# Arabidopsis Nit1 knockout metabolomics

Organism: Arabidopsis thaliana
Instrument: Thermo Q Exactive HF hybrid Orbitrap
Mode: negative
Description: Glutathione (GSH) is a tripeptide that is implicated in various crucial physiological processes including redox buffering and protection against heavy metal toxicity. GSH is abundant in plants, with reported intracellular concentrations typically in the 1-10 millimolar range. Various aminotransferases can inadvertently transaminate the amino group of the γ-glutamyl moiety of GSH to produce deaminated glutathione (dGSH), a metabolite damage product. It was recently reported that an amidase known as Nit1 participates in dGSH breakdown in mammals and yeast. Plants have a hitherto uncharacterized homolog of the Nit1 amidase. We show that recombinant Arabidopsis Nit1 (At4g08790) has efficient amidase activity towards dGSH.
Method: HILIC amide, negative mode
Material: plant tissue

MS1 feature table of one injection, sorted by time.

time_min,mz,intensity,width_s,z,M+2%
9.02,327.056,4.4e5,4,-,-
9.02,529.128,3.1e5,3,-,-
9.02,550.201,2.5e5,3,1,-
9.03,276.073,3.5e5,3,1,-
9.04,164.056,2.6e5,3,-,-
9.05,146.965,8.5e5,2,-,-
9.05,370.110,5.4e5,3,1,-
9.05,217.992,3.7e5,2,-,-
9.05,280.028,2.5e5,2,-,-
9.05,250.018,2.4e5,2,-,-
9.06,115.003,2.3e6,3,-,-
9.07,147.029,1.5e6,9,-,-
9.07,251.041,9.7e5,4,1,6
9.07,193.035,9.1e5,11,-,-
9.07,87.007,7.7e5,5,-,-
9.07,75.007,7.1e5,4,-,-
9.07,163.024,6.6e5,10,-,-
9.07,203.067,4.4e5,7,-,-
9.07,353.036,4.2e5,10,1,30
9.07,195.098,3.0e5,4,-,-
9.07,474.147,2.6e5,4,-,-
9.07,297.083,2.6e5,6,-,-
9.08,134.042,1.1e6,3,-,-
9.08,91.058,9.4e5,4,-,-
9.08,275.041,8.9e5,5,1,-
9.08,278.052,8.5e5,4,1,-
9.08,145.061,6.3e5,8,-,-
9.08,168.980,6.3e5,8,-,-
9.08,71.012,5.9e5,5,-,-
9.08,191.056,4.2e5,10,-,-
9.08,100.932,4.1e5,8,-,-
9.08,235.046,4.0e5,5,-,-
9.08,335.026,3.6e5,5,-,-
9.08,241.046,3.1e5,7,-,-
9.08,223.046,3.0e5,5,-,-
9.08,385.045,3.0e5,3,-,-
9.08,195.000,2.8e5,5,-,-
9.08,272.958,2.4e5,4,-,-
9.08,234.025,2.4e5,5,-,-
9.08,307.115,3.5e6,4,1,2
9.08,287.050,2.6e6,3,1,-
9.08,114.018,1.1e6,4,-,-
9.08,290.069,5.8e5,4,1,-
9.08,202.035,4.9e5,5,-,-
9.08,303.024,4.5e5,4,-,-
9.08,217.083,4.0e5,4,-,-
9.08,209.030,3.9e5,5,-,-
9.08,132.447,2.6e5,3,-,-
9.08,88.987,2.5e5,5,-,-
9.08,105.018,2.5e5,5,-,-
9.09,319.031,3.8e5,7,-,-
9.09,231.955,2.8e5,4,-,-
9.09,261.073,2.6e5,3,-,-
9.10,177.040,4.1e5,8,-,-
9.11,217.007,1.2e6,5,-,-
9.11,266.088,4.7e5,5,-,-
9.11,118.997,4.0e5,5,-,-
9.12,187.119,2.8e6,3,1,-
9.12,128.034,1.8e6,9,-,-
9.12,293.099,9.9e5,5,1,-
9.12,89.023,5.3e5,7,-,-
9.12,245.054,4.9e5,2,-,-
9.12,104.034,4.7e5,20,-,-
9.12,111.008,4.6e5,5,-,-
9.12,218.012,3.7e5,4,-,-
9.12,173.008,3.4e5,5,-,-
9.12,391.110,3.0e5,5,-,-
9.12,271.050,2.9e5,4,-,-
9.12,133.008,2.4e5,11,-,-
9.12,88.039,3.7e6,2,-,-
9.12,203.019,2.4e6,2,1,-
9.12,262.057,4.5e5,2,-,-
9.12,369.085,3.2e5,2,-,-
9.13,228.064,3.3e6,4,1,-
9.13,168.042,1.7e6,3,-,-
9.13,230.007,6.5e5,3,-,-
9.13,405.092,6.5e5,4,-,-
9.13,250.093,3.2e5,3,-,-
9.14,362.037,2.5e5,2,-,-
9.14,233.151,1.1e6,3,-,-
9.15,280.036,9.4e5,4,-,-
9.15,378.013,4.0e5,4,-,-
9.15,481.076,3.2e5,3,-,-
9.15,285.122,3.2e5,3,-,-
9.16,158.924,1.5e6,5,-,-
9.16,294.928,8.2e5,6,-,-
9.16,414.846,3.9e5,7,-,-
9.16,73.231,2.8e5,6,-,-
9.17,390.901,1.4e6,7,-,-
9.17,512.823,3.5e5,7,-,-
9.17,488.878,3.3e5,7,-,-
9.17,97.231,2.6e5,3,-,-
9.17,194.200,2.5e5,3,-,-
9.18,182.012,1.1e6,3,-,-
9.18,142.974,7.2e5,5,-,-
9.18,96.706,2.8e5,5,-,-
9.18,164.956,2.6e5,12,-,-
9.19,176.926,2.0e6,3,-,-
9.19,172.061,1.8e6,3,1,-
9.19,194.997,1.0e6,7,-,-
9.19,194.898,7.4e5,3,-,-
9.19,176.894,3.9e5,3,-,-
9.19,513.123,5.5e5,3,-,-
9.19,461.152,3.0e5,2,-,-
9.22,96.985,1.1e6,2,-,-
9.22,473.152,5.4e5,2,-,-
9.22,391.076,4.3e5,11,-,-
9.22,140.011,3.9e5,9,-,-
9.23,96.951,1.2e6,4,-,-
9.23,174.937,7.1e5,3,-,-
9.25,314.906,1.5e6,10,-,-
9.25,412.883,1.2e6,7,-,-
9.25,475.990,9.0e5,10,-,-
9.25,216.928,5.6e5,14,-,-
9.25,364.065,3.8e5,8,-,-
9.25,573.967,3.7e5,10,-,-
9.25,428.857,3.3e5,4,-,-
9.25,176.945,2.9e5,4,-,-
9.25,330.879,2.5e5,7,-,-
9.25,194.937,1.1e6,2,-,-
9.25,308.099,8.8e5,6,1,-
9.25,196.894,7.5e5,8,-,-
9.25,406.076,4.3e5,6,1,-
9.25,98.955,2.6e5,3,-,-
9.25,176.928,2.4e5,2,-,-
9.26,301.020,6.1e5,11,-,-
9.27,140.982,4.6e5,3,-,-
9.27,91.002,1.9e6,10,-,-
9.28,398.026,7.3e5,4,1,-
9.28,261.073,2.8e5,9,-,-
9.29,78.958,4.2e6,4,-,-
9.29,128.034,1.9e6,9,-,-
9.29,101.023,1.0e6,16,-,-
9.29,300.049,1.0e6,4,1,-
9.29,293.045,8.1e5,2,1,-
9.30,276.988,9.5e5,2,1,-
9.30,115.002,8.7e5,2,-,-
9.30,252.039,7.8e5,4,1,-
9.30,203.067,7.7e5,2,1,-
9.30,155.065,6.5e5,4,-,-
9.30,455.991,4.2e5,3,-,-
9.30,301.044,3.5e5,2,-,-
9.30,235.046,3.3e5,8,1,-
9.30,273.025,3.1e5,5,-,-
9.30,293.028,2.9e5,10,-,-
9.30,263.017,2.7e5,11,-,-
9.30,185.056,2.5e5,2,-,-
9.30,553.968,2.4e5,3,-,-
9.31,159.964,8.8e5,11,-,-
9.33,134.017,5.6e5,6,-,-
9.34,154.974,7.2e5,3,-,-
9.35,537.063,5.7e5,2,1,-
9.35,96.959,3.3e5,2,-,-
9.36,439.086,3.2e6,2,1,4
9.36,387.115,2.8e6,2,1,3
9.36,341.109,1.7e6,2,1,-
9.36,101.023,8.9e5,2,-,-
9.36,231.932,6.4e5,6,-,-
9.36,209.030,2.9e5,6,-,-
9.37,134.017,8.8e5,4,-,-
9.37,112.985,4.3e5,3,-,-
9.37,467.035,3.2e5,1,-,-
9.38,404.105,2.3e6,3,-,-
9.38,89.023,4.2e5,12,-,-
9.38,496.179,2.8e5,1,-,-
9.39,149.045,3.9e6,4,1,-
9.39,179.055,2.6e6,4,1,-
9.39,209.066,1.2e6,4,1,-
9.39,163.060,8.3e5,4,1,-
9.39,104.034,4.0e5,19,-,-
9.39,129.018,3.5e5,6,-,-
9.39,241.092,3.1e5,8,-,-
9.39,193.035,2.7e5,24,-,-
9.39,172.479,2.7e5,3,-,-
9.39,173.731,2.5e5,4,3,-
9.40,521.328,3.9e6,2,1,4
9.40,174.101,3.1e6,3,1,-
9.40,156.077,2.2e6,3,1,-
9.40,271.081,1.7e6,5,1,-
9.40,393.222,1.6e6,2,1,-
9.40,567.334,1.6e6,3,1,-
9.40,695.441,8.9e5,3,1,5
9.40,445.193,6.0e5,5,1,-
9.41,236.100,1.8e6,5,1,-
9.41,584.324,1.4e6,4,1,3
9.41,410.212,1.0e6,3,-,-
9.41,154.998,6.3e5,5,-,-
9.41,253.057,3.7e5,4,-,-
9.41,188.056,2.7e5,4,-,-
9.41,105.018,3.8e5,5,-,-
9.41,145.061,2.7e5,12,-,-
9.42,619.306,6.2e5,5,1,-
9.43,91.002,1.9e6,4,-,-
9.44,259.023,3.9e6,3,1,2
9.44,355.089,3.5e5,2,-,-
9.44,241.012,1.1e6,2,-,-
9.44,78.958,7.3e5,3,-,-
9.44,89.023,4.5e5,6,-,-
9.44,299.096,4.0e5,6,-,-
9.45,566.158,2.1e6,2,1,7
